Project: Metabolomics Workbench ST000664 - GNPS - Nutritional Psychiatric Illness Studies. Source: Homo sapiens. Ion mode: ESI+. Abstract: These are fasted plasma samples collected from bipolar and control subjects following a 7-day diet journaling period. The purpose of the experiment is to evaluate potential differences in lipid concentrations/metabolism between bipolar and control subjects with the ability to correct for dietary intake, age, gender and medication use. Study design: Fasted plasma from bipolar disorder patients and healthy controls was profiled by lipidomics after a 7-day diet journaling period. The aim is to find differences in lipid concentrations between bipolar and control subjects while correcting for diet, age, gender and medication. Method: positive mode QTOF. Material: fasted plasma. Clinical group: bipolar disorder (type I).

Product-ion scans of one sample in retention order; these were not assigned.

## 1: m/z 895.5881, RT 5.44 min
895.5823  19
701.5565  100
184.0740  17

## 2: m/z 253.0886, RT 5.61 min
195.0371  100
134.9781  5
116.9684  70
59.0631  40

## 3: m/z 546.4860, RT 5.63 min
544.6507  14
529.3839  14
528.3533  10
511.4190  13
313.2837  21
313.2679  10
195.0300  10
100.1135  100
55.0594  3

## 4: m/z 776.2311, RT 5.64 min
776.2332  100
741.1990  19
717.4378  13
593.4548  13
503.1064  20
445.1134  17
429.0847  24
371.1007  44
355.0693  44
341.0175  17
297.0779  9
281.0490  24
185.0763  8
184.0728  26

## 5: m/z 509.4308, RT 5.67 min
509.4350  100
491.4634  5
474.3705  15
451.3829  24
409.3391  8
391.3237  10
373.2975  5
315.1778  6
265.1708  5
263.2635  7
233.1563  8
195.0358  6
177.0978  3
59.0623  39

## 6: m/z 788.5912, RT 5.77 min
788.5969  44
730.5366  100
184.0744  18

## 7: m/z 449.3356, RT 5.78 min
449.3405  78
346.9273  24
253.1027  3
196.0454  15
195.0406  39
195.0270  9
151.1006  5
150.0321  5
116.9681  12
59.0628  100

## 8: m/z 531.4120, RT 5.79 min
531.4063  100
471.3682  27
470.3590  8
429.3666  5
427.0215  5
337.1509  5
237.0810  15
195.0355  8
105.0008  6
83.0890  1
73.0301  3
59.0632  16

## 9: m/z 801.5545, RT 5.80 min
798.9885  4
784.5309  19
756.5486  5
742.4471  4
444.2206  4
219.1747  100
185.0777  12
184.0739  85

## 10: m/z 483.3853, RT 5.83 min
483.3858  100
427.3607  8
409.3707  3
409.3478  11
283.1686  2
267.2565  1
199.1129  6
195.0421  1
117.0375  24
99.0261  3
87.0295  1
59.0627  2
57.0785  1

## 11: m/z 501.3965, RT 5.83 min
501.4022  16
483.3851  100
481.8447  4
442.9877  3
427.3662  8
409.3486  12
396.9930  5
341.3018  35
217.1239  3
199.1186  8
117.0356  22

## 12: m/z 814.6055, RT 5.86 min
814.6040  15
756.5518  100
184.0740  14

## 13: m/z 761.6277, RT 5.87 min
761.6251  13
703.5721  100
184.0732  30

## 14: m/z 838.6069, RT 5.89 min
838.6078  15
780.5519  100
184.0731  12

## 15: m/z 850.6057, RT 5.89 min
850.6059  19
792.5526  100
184.0737  11

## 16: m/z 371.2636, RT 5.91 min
371.2663  100
362.2611  36
354.3755  3
329.0063  2
311.0089  3
268.2668  3
264.2696  18
222.0184  7
195.0356  6
166.0625  3
162.9474  29
136.9308  3
118.9214  3
116.9694  4

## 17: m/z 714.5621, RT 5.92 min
714.5569  19
704.5701  3
703.5709  100
666.4833  41
573.4869  6
542.4902  25
184.0733  35

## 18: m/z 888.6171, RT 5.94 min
888.6219  19
830.5668  100
628.5367  17
184.0737  9

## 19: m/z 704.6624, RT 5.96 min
702.3158  6
686.5667  11
185.0761  44
184.0732  100
125.0001  7
86.0978  3

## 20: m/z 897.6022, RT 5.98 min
897.6014  17
703.5738  100
184.0732  19

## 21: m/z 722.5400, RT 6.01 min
722.5481  100
693.0120  8
682.4538  2
682.4345  1
664.5240  1
652.4378  1
520.5060  9
503.5123  1
502.5001  7
462.7978  2
346.0141  1
280.2630  1
264.2670  1
184.0728  3

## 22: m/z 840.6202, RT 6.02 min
840.6204  13
782.5662  100
184.0740  12

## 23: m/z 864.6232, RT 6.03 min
864.6196  16
806.5675  100
184.0740  11

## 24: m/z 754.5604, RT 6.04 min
746.4965  7
737.5255  7
726.5562  60
725.5520  53
704.5993  12
704.5734  24
703.5709  48
667.4875  25
666.4810  12
621.4868  11
565.5239  61
543.5007  11
542.4852  13
184.0738  100

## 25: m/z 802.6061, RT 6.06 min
802.5991  21
744.5531  100
743.4616  4
619.4698  4
184.0739  15

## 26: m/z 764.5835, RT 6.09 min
706.5364  100
623.5016  88
337.2718  8
184.0735  30

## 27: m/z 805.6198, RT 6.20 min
782.5658  35
769.4957  4
769.4678  5
747.5687  9
746.4793  66
745.4736  10
645.4976  4
645.4782  4
622.4880  51
621.4832  13
600.5086  10
184.0734  100
146.9810  6
125.1080  5

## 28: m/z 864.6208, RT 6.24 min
864.6189  13
806.5657  100
184.0740  11

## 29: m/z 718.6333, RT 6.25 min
716.2848  4
700.5823  9
185.0763  36
184.0732  100
125.0000  5

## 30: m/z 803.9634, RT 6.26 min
784.5744  24
783.5710  93
782.5659  100
745.4735  20
621.4842  17
185.0769  7
184.0726  63

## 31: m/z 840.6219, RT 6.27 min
840.6214  13
782.5673  100
184.0734  13

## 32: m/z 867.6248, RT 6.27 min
867.6298  14
809.6476  6
809.5850  100
808.6152  3
808.5606  7
782.5589  7
607.5629  4
184.0760  13

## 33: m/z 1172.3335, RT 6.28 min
1172.3389  41
828.5663  10
805.5474  4
804.5468  100
783.5566  5
782.5653  66
780.5499  51
770.5747  5
758.5710  40
745.4891  4
745.4631  4
721.4782  4
621.4767  6
184.0733  8

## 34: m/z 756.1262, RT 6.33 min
734.5701  4
184.0729  100
86.0943  3

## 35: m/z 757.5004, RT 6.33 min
185.0775  8
184.0720  100
124.9994  6

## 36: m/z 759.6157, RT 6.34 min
757.1353  25
576.5044  3
497.3435  6
496.3392  4
185.0755  42
184.9631  7
184.8506  6
184.0733  100
125.0003  11
86.0979  5

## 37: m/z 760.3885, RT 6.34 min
758.1301  11
186.0778  26
185.0760  53
184.0732  100
125.0000  6
86.0976  3

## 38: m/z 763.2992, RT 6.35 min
759.5460  7
758.5856  5
188.0780  8
187.0799  23
186.0764  55
185.0776  61
184.0718  100

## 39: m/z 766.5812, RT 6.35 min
758.5676  100
625.5108  4
184.0731  15

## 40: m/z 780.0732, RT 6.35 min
760.5712  50
759.5694  100
758.5657  72
721.4721  17
597.4860  11
575.4982  4
185.0758  7
184.0733  59

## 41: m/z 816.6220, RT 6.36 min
816.6194  13
758.5665  100
184.0732  14

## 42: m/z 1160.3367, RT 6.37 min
1160.3336  42
805.5541  4
804.5497  47
782.5623  30
781.5750  3
781.5468  13
780.5497  100
759.5701  7
758.5665  78
745.4593  4
721.4815  11
597.4812  3
184.0737  10

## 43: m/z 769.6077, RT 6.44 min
759.5721  4
758.5676  25
752.5505  7
721.4771  4
597.4828  3
580.5369  100
579.5318  11
184.0731  7

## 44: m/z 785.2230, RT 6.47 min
783.0598  7
185.0760  23
184.0730  100
125.0001  6

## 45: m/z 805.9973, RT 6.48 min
786.5895  27
785.5866  100
784.5838  73
759.5668  4
758.5711  5
747.5724  14
747.4880  15
623.5024  14
185.0768  6
184.0733  74

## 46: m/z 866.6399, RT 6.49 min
866.6353  16
808.5836  100
184.0732  11

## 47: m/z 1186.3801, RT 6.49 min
830.5643  50
808.5799  73
807.5698  33
806.5633  100
804.5521  14
796.5792  20
785.5931  19
784.5869  96
782.5640  25
781.5516  19
780.5504  52
758.5642  55
746.5651  30
184.0719  17

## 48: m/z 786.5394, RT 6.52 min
784.0688  11
186.0784  24
185.0769  51
184.0738  100
125.0003  5

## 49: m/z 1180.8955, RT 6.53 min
786.5860  3
785.5850  53
784.5822  100
759.5669  29
758.5664  56
184.0725  10

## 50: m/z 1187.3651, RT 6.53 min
1187.3590  32
808.5830  18
807.5662  12
806.5646  91
797.5764  5
796.5836  5
785.5855  23
784.5827  100
782.5585  8
772.5822  10
759.5682  8
758.5668  16
623.5015  4
184.0744  9

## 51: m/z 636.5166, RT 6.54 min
636.5215  44
601.4802  10
563.4281  4
545.4206  100
489.3550  31
383.3163  11
341.3071  16
279.1548  4
219.1757  3
163.1118  5

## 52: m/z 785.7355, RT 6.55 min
783.0651  23
602.5196  3
185.0759  39
184.9633  6
184.0733  100
125.0001  10
86.0981  4

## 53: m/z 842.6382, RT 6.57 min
842.6353  13
784.5817  100
184.0733  12

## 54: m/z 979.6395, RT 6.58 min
785.5875  100
784.5819  16
184.0731  8

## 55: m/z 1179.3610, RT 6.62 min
1179.3569  34
808.5858  56
807.5704  16
806.5654  30
785.5886  33
784.5858  100
782.5682  28
772.5818  13
767.5713  24
766.5682  39
758.5679  49
732.6108  31
731.6017  75
184.0728  24

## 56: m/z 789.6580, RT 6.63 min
784.5851  4
772.5818  4
731.6038  100
730.4826  11
184.0734  30

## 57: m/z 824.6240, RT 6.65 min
824.6198  22
766.5727  100
184.0733  14

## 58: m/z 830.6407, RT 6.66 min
830.6326  15
772.5838  100
771.4936  3
184.0734  12

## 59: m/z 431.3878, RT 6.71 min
431.3910  100
237.0854  15
195.0390  14
166.0970  4
165.0927  48
137.0976  5
125.1325  2
116.9711  3
111.1180  2

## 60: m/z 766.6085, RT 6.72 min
764.1121  4
707.4958  3
625.5184  56
526.3299  5
184.0743  100

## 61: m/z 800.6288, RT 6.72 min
772.5864  3
742.5729  100
184.0738  19

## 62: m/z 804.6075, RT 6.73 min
802.0092  5
782.5768  5
760.5486  3
746.5873  100
745.6138  4
745.5785  10
745.4783  19
621.4839  13
619.5704  6
478.3278  4
185.0757  5
184.0729  74

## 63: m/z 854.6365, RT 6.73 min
854.6248  15
796.5872  100
795.6213  4
184.0742  11

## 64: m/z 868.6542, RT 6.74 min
868.6489  16
810.5970  100
184.0740  11

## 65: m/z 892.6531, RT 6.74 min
892.6534  18
834.5940  100
832.5389  5
184.0748  8

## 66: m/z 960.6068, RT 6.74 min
960.6022  25
943.6992  8
943.6718  3
925.6838  5
925.6471  9
768.6100  7
766.5706  100
601.5574  6
184.0732  10

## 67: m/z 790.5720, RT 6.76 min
790.5695  100
782.5927  1
772.6339  1
760.5844  2
755.4360  1
732.6253  1
732.6044  2
731.6102  1
731.4986  22
607.5045  5
605.5499  17
585.5148  1
185.0768  1
184.0725  5

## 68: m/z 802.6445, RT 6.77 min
802.6329  23
744.5883  100
184.0724  16

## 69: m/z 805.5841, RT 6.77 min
798.5235  8
794.5878  11
785.5980  9
784.5929  11
761.5962  12
760.5782  87
747.6082  10
747.5847  21
747.5564  8
746.5400  22
622.5510  11
622.4787  8
185.0773  14
184.0738  100

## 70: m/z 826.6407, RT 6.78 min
826.6404  16
768.5872  100
184.0723  15

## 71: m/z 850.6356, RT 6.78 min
850.6372  17
792.5857  100
184.0730  12

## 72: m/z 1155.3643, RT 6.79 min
1155.3583  62
790.5963  10
790.5604  31
783.5476  11
782.5681  83
772.5751  16
768.6193  12
768.5894  36
761.5960  32
760.5844  100
758.5748  30
757.6138  38
744.6057  10
184.0727  26

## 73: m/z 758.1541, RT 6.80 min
185.0758  5
184.0731  100

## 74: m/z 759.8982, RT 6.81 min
758.1372  6
496.3376  3
185.0757  10
184.0730  100
125.0000  6

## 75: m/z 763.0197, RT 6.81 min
186.0773  15
185.0762  33
184.0730  100
124.9999  4

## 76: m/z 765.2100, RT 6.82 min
762.5943  14
761.5927  25
760.5853  18
746.5934  7
745.5969  6
707.5646  6
706.4941  12
624.5084  5
580.5380  66
579.5309  26
187.0784  20
186.0773  52
185.0754  45
184.0729  100

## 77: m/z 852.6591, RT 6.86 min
852.6545  14
794.6044  100
184.0728  12

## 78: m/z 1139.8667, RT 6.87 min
810.5944  3
762.5913  4
761.5806  34
760.5826  100
759.5748  9
758.6236  4
758.5635  19
757.5754  3
184.0729  11

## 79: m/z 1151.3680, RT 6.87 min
1151.3604  51
784.5690  3
783.5670  7
782.5670  100
761.6150  6
761.5807  8
760.5814  92
748.5856  3
723.4901  8
184.0725  10

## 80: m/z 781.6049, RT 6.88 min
761.5857  19
760.5847  100
759.5679  9
758.5653  7
734.5712  5
722.4792  5
640.5312  4
185.0763  9
184.0735  99

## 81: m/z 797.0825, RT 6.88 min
797.0768  22
788.6071  7
786.6023  7
784.5859  6
783.5687  40
782.5634  44
761.5859  39
760.5860  44
608.5690  17
607.5660  28
599.5042  8
186.0769  8
185.0771  19
184.0728  100

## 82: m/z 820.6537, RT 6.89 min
817.9923  5
813.6108  6
812.6067  16
811.5978  19
810.6004  5
762.5910  78
761.5828  10
185.0771  4
184.0741  100

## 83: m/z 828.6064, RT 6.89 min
828.6105  100
811.5941  2
810.5832  1
770.6006  24
184.0731  17

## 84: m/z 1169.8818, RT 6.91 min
811.5971  46
810.6074  61
787.6145  31
787.5843  13
786.5989  84
768.5916  25
761.5815  31
760.5821  100
759.6436  12
759.5621  14
758.5734  12
745.6148  12
734.5675  11
184.0730  19

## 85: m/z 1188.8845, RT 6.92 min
1188.8796  27
832.5858  21
810.6042  77
808.5928  28
787.5994  69
786.6021  100
782.5590  18
771.6024  45
770.6006  69
761.5875  18
760.5797  27
746.6229  19
745.6125  16
184.0708  20

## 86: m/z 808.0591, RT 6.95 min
788.6030  50
787.6000  100
786.5969  70
749.5073  9
625.5146  7
185.0759  5
184.0728  44

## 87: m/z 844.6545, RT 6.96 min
844.6494  14
786.5978  100
184.0733  12

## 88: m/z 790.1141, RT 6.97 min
187.0796  4
186.0774  30
185.0762  39
184.0730  100
124.9993  4

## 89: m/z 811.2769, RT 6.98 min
808.9905  7
185.0759  22
184.0728  100
124.9997  5

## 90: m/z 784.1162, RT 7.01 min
760.5646  3
185.0760  4
184.0728  100

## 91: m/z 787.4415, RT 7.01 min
785.0729  20
525.3741  5
524.3701  3
185.0756  34
184.9623  6
184.0729  100
125.0000  9
86.0977  4
